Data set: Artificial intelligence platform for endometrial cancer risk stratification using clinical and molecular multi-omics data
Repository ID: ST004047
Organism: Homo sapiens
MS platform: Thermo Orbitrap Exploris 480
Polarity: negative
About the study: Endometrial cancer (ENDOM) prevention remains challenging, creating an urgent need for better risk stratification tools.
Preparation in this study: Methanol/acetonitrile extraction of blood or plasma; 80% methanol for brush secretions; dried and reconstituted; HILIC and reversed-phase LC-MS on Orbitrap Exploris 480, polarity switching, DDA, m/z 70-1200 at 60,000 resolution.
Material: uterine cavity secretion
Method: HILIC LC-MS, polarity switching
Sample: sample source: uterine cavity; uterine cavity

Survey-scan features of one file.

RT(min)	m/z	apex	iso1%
1.69	85.172	3.7e5	-
1.70	902.592	1.5e6	51
1.70	284.223	8.7e5	-
1.70	843.548	7.8e5	46
1.70	369.301	5.5e5	-
1.70	111.009	4.1e5	-
1.70	387.254	4.0e5	-
1.72	131.071	4.1e6	-
1.72	838.560	1.4e6	-
1.72	465.282	1.2e6	-
1.72	894.583	7.1e5	51
1.72	299.077	6.9e5	-
1.72	826.558	5.7e5	-
1.72	114.936	3.7e5	-
1.72	157.124	3.6e5	-
1.72	363.254	3.6e5	-
1.73	110.025	3.9e5	-
1.74	161.046	3.7e6	-
1.74	173.009	1.3e6	-
1.74	123.979	1.0e6	-
1.74	256.192	6.1e5	-
1.74	265.057	5.1e5	-
1.74	165.982	4.3e5	-
1.74	462.331	4.0e5	-
1.74	120.976	3.9e5	-
1.75	203.033	6.2e5	-
1.76	765.529	1.5e6	-
1.76	161.009	1.4e6	-
1.76	329.234	1.1e6	-
1.76	248.973	4.4e5	-
1.77	240.018	4.1e6	8
1.77	210.044	1.5e6	-
1.77	225.015	1.0e6	-
1.77	839.564	6.7e5	-
1.77	211.000	6.7e5	-
1.77	165.005	5.0e5	-
1.77	421.227	3.6e5	-
1.78	468.378	1.2e6	-
1.78	201.958	6.1e5	-
1.78	887.584	5.4e5	-
1.79	281.152	1.7e6	-
1.79	531.273	1.2e6	28
1.79	274.050	7.0e5	-
1.79	533.289	6.2e5	-
1.79	119.979	4.6e5	-
1.80	762.508	2.9e6	58
1.80	297.153	9.4e5	-
1.80	96.977	5.6e5	-
1.80	888.596	5.6e5	-
1.80	135.031	4.0e5	-
1.81	167.046	1.1e6	-
1.81	539.373	4.2e5	-
1.82	124.007	5.3e6	-
1.82	870.583	2.3e6	-
1.82	904.606	7.6e5	50
1.84	443.317	1.4e6	34
1.84	85.004	1.2e6	-
1.84	369.134	9.9e5	-
1.84	342.123	7.7e5	-
1.84	290.034	6.7e5	-
1.84	91.055	3.8e5	-
1.86	166.015	5.8e5	-
1.87	220.040	1.3e6	-
1.87	771.574	1.1e6	28
1.87	529.277	4.5e5	-
1.88	768.554	5.2e6	45
1.88	844.608	3.8e6	47
1.88	206.013	1.8e6	-
1.88	871.587	1.3e6	88
1.88	511.304	5.9e5	-
1.88	438.331	3.9e5	-
1.89	467.315	8.2e5	-
1.89	157.992	5.1e5	-
1.89	471.348	3.7e5	-
1.90	738.508	1.7e6	53
1.90	155.083	9.4e5	-
1.90	507.352	8.8e5	-
1.90	873.605	5.9e5	-
1.90	268.013	4.7e5	-
1.90	162.049	3.6e5	-
1.91	770.569	2.1e6	-
1.91	93.035	5.9e5	-
1.91	812.544	4.0e5	-
1.91	151.040	3.7e5	-
1.92	437.328	1.5e6	-
1.92	331.249	5.0e5	-
1.93	137.987	3.2e6	-
1.93	509.288	2.8e6	26
1.93	128.072	2.1e6	-
1.93	197.007	5.7e5	-
1.93	141.924	4.9e5	-
1.93	595.435	4.9e5	-
1.93	271.207	4.5e5	-
1.95	231.124	2.6e6	-
1.95	333.207	1.2e6	-
1.95	126.929	4.2e5	-
1.95	352.221	3.9e5	-
1.96	125.097	5.2e5	-
1.96	165.982	3.7e5	-
1.97	479.338	4.3e5	-
